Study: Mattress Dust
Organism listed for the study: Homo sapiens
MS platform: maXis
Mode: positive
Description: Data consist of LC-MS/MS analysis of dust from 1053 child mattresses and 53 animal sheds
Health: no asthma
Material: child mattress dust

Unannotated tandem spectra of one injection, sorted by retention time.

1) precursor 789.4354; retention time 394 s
789.433 / 100.00
709.469 / 20.61
710.483 / 5.49
631.278 / 5.36
771.422 / 5.18
745.351 / 4.95

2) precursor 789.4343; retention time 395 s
789.435 / 100.00
709.475 / 26.39
710.469 / 7.82
771.429 / 7.79
647.430 / 4.53
711.459 / 3.88

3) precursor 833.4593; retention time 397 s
833.462 / 100.00
753.499 / 15.08
754.484 / 9.70
816.451 / 5.23
692.459 / 4.33

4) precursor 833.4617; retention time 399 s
833.461 / 100.00
753.496 / 22.41
754.498 / 7.40
815.459 / 6.34

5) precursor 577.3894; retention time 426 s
577.389 / 100.00
575.350 / 2.21

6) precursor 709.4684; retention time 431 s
709.470 / 100.00

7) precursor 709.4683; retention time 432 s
709.469 / 100.00

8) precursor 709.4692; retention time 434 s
709.469 / 100.00

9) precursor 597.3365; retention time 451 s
597.336 / 100.00
517.370 / 81.54
518.371 / 25.17
595.376 / 20.53
411.139 / 16.10
455.332 / 13.28
579.327 / 12.41
412.136 / 7.48
499.358 / 7.04
580.335 / 5.96

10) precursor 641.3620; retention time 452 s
641.359 / 100.00
561.398 / 55.57
639.407 / 50.44
562.399 / 18.42
623.341 / 10.45
455.163 / 8.25
499.361 / 7.90
543.389 / 7.06
411.142 / 4.99
323.088 / 4.92

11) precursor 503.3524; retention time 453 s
503.352 / 100.00

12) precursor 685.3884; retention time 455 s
685.388 / 100.00
605.421 / 30.35
683.434 / 20.45
606.425 / 15.32
667.383 / 8.14
499.187 / 6.43
543.394 / 6.10
579.318 / 4.53
367.120 / 4.31
607.417 / 4.02

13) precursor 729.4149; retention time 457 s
729.414 / 100.00
649.448 / 26.68
650.448 / 10.92
727.455 / 10.31
711.409 / 6.14
651.464 / 5.69
455.161 / 5.29

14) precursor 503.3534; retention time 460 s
503.352 / 100.00
407.337 / 19.87
133.086 / 10.78
442.158 / 8.46
239.150 / 7.87
169.029 / 6.26
124.999 / 5.83
437.147 / 5.35
177.113 / 4.88

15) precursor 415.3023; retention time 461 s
415.301 / 100.00
169.024 / 14.00
231.065 / 11.27
154.931 / 7.91
136.922 / 6.91
413.299 / 6.54
98.986 / 5.09
125.001 / 5.09

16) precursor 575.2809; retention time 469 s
575.282 / 100.00
455.332 / 8.06
177.113 / 6.22
456.333 / 4.46
496.316 / 3.57
277.214 / 3.18
133.087 / 3.07
495.321 / 3.07
142.939 / 3.04
233.191 / 2.98

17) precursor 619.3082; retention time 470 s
619.308 / 100.00
499.356 / 6.88
500.360 / 2.87
539.342 / 1.67
239.089 / 1.65
309.138 / 1.57
151.036 / 1.53
142.938 / 1.45

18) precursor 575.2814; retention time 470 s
575.282 / 100.00
455.331 / 11.11
149.022 / 5.46
456.336 / 3.95

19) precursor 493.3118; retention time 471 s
493.311 / 100.00
171.061 / 5.47

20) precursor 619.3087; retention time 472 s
619.309 / 100.00
499.358 / 8.52
500.362 / 2.67
539.342 / 1.49
277.214 / 1.45
239.086 / 1.27
501.358 / 1.24
133.088 / 0.99
177.116 / 0.98
165.093 / 0.78

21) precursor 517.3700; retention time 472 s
517.372 / 100.00
227.197 / 4.40

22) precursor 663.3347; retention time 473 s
663.335 / 100.00
543.384 / 5.14
563.404 / 1.75
544.392 / 1.40
661.397 / 1.32
584.354 / 1.21
177.112 / 1.16
283.111 / 1.08
562.410 / 1.03

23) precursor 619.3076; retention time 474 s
619.308 / 100.00
133.084 / 7.29
499.359 / 7.16
233.189 / 6.81
617.358 / 5.33
177.113 / 5.06

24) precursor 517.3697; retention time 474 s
517.368 / 100.00
515.357 / 5.54

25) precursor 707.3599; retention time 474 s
707.361 / 100.00
705.426 / 4.77
607.427 / 4.11
704.424 / 3.70
606.426 / 2.87
587.410 / 2.49
605.424 / 2.26

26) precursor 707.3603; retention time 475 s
707.360 / 100.00
587.415 / 6.84
607.424 / 4.83
704.426 / 3.04
588.417 / 2.50
605.421 / 2.35
606.416 / 1.75

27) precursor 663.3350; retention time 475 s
663.334 / 100.00
543.380 / 7.01
133.088 / 6.85
661.391 / 6.85
660.410 / 2.87

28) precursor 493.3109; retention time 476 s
493.310 / 100.00
401.168 / 10.13
243.120 / 5.54
382.190 / 4.94
381.187 / 4.31

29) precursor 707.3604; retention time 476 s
707.358 / 100.00
606.419 / 3.69
607.431 / 3.65
587.410 / 3.37
605.430 / 2.94
704.427 / 2.50

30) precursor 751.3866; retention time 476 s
751.385 / 100.00
651.457 / 5.59
650.456 / 4.79
652.461 / 3.88
649.450 / 3.17
631.433 / 2.98

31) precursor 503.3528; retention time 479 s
503.353 / 100.00
125.002 / 9.29
133.088 / 4.88
169.025 / 4.57

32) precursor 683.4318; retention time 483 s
683.433 / 100.00
682.422 / 2.24

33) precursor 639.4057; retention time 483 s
639.406 / 100.00
561.388 / 2.12

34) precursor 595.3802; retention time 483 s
595.380 / 100.00
593.355 / 4.22

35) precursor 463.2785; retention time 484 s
227.203 / 100.00
171.061 / 75.10
461.286 / 71.82
156.077 / 59.69
186.085 / 52.01
155.067 / 49.83
127.035 / 47.61
355.346 / 41.75
111.040 / 40.28

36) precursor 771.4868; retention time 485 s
771.485 / 100.00

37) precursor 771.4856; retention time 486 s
771.485 / 100.00
133.086 / 1.41

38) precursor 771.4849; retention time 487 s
771.484 / 100.00
248.207 / 1.38

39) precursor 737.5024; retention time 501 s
737.501 / 100.00
133.085 / 1.14

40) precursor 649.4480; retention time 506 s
649.447 / 100.00
305.243 / 3.96
134.091 / 2.93
177.112 / 2.68
165.091 / 2.19
133.089 / 2.14
261.219 / 1.48

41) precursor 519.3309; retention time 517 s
519.330 / 100.00
517.366 / 35.40
377.217 / 7.95
177.118 / 6.88
421.211 / 6.43
333.187 / 5.22
133.088 / 4.55
516.320 / 4.32
289.162 / 3.82
160.976 / 3.76

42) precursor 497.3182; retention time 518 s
497.317 / 100.00
177.115 / 9.72
144.076 / 6.72
133.086 / 5.17
481.249 / 4.67
331.168 / 3.94
377.214 / 3.78
333.188 / 3.61
479.244 / 3.44
495.303 / 3.28

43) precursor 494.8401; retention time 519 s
177.113 / 100.00
333.191 / 93.36
133.086 / 59.83
166.091 / 57.72
144.079 / 49.18
377.215 / 47.60
289.162 / 40.14
221.137 / 37.51
385.257 / 36.95
481.263 / 30.57

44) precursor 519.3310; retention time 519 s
519.331 / 100.00
517.369 / 71.40
401.237 / 25.33
421.224 / 18.16
381.189 / 13.29
333.191 / 10.54
144.075 / 10.45
282.278 / 10.37
166.092 / 9.39

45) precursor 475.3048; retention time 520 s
475.305 / 100.00
473.344 / 33.67
333.187 / 9.09
472.297 / 8.59
337.156 / 7.05
377.196 / 5.88
472.238 / 5.88
171.063 / 5.35
289.162 / 5.08
221.143 / 4.58

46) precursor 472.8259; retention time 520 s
471.234 / 100.00
142.939 / 22.16
133.087 / 19.49
144.079 / 11.90
289.163 / 8.80
261.222 / 7.06
391.280 / 6.70
333.183 / 6.05
121.064 / 5.77
221.136 / 5.57

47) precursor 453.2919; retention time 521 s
453.290 / 100.00
377.216 / 18.33
369.297 / 18.05
370.300 / 15.99
177.112 / 12.13
289.163 / 9.09
333.188 / 8.89
421.232 / 8.13
371.293 / 7.72

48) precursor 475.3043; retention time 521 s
475.303 / 100.00
473.344 / 49.29
133.086 / 9.59
472.237 / 9.47
144.078 / 9.11
377.205 / 7.81
473.231 / 7.22
199.097 / 6.68
333.191 / 6.63
337.155 / 6.27

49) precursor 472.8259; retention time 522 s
471.234 / 100.00
142.940 / 22.38
133.087 / 11.46
377.216 / 9.69
166.092 / 6.03

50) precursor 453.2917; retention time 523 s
453.293 / 100.00
370.299 / 29.17
133.085 / 23.08
450.785 / 15.87
144.079 / 15.72

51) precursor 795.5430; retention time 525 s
795.545 / 100.00

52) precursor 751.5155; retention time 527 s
751.514 / 100.00
178.119 / 1.61
177.115 / 1.38

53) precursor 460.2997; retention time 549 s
460.299 / 100.00
133.089 / 25.00
457.304 / 15.38
221.138 / 11.41
419.221 / 10.38

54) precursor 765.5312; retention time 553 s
765.535 / 100.00

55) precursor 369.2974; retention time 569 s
369.295 / 100.00
106.087 / 38.16
311.297 / 38.06
354.339 / 11.29
275.087 / 5.26

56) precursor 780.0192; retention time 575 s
133.088 / 100.00
177.112 / 67.77
166.088 / 51.27
377.212 / 49.71
232.127 / 35.33
188.101 / 34.94
331.176 / 23.41
344.753 / 20.53
221.143 / 20.15

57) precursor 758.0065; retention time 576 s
133.087 / 100.00
177.113 / 93.65
166.091 / 65.87
232.125 / 48.95
221.136 / 36.74
144.078 / 35.62
210.111 / 31.86
333.187 / 31.71
188.103 / 30.74
219.127 / 26.17

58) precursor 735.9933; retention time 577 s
177.113 / 100.00
133.088 / 70.36
144.076 / 65.14
377.210 / 55.62
333.185 / 51.61
166.090 / 45.31
221.140 / 30.71
735.990 / 25.49
378.215 / 23.19
366.266 / 20.58

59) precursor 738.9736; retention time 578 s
738.974 / 100.00
144.076 / 8.65
166.090 / 8.21
188.107 / 6.31
133.087 / 6.00
177.110 / 4.85
221.135 / 4.21
377.216 / 3.96
735.523 / 3.70
333.184 / 3.65

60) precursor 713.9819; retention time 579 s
133.087 / 100.00
177.113 / 69.24
166.092 / 60.89
144.078 / 55.03
232.132 / 35.55
221.141 / 35.40
333.187 / 31.30
377.211 / 30.76
188.102 / 25.85
178.114 / 24.94
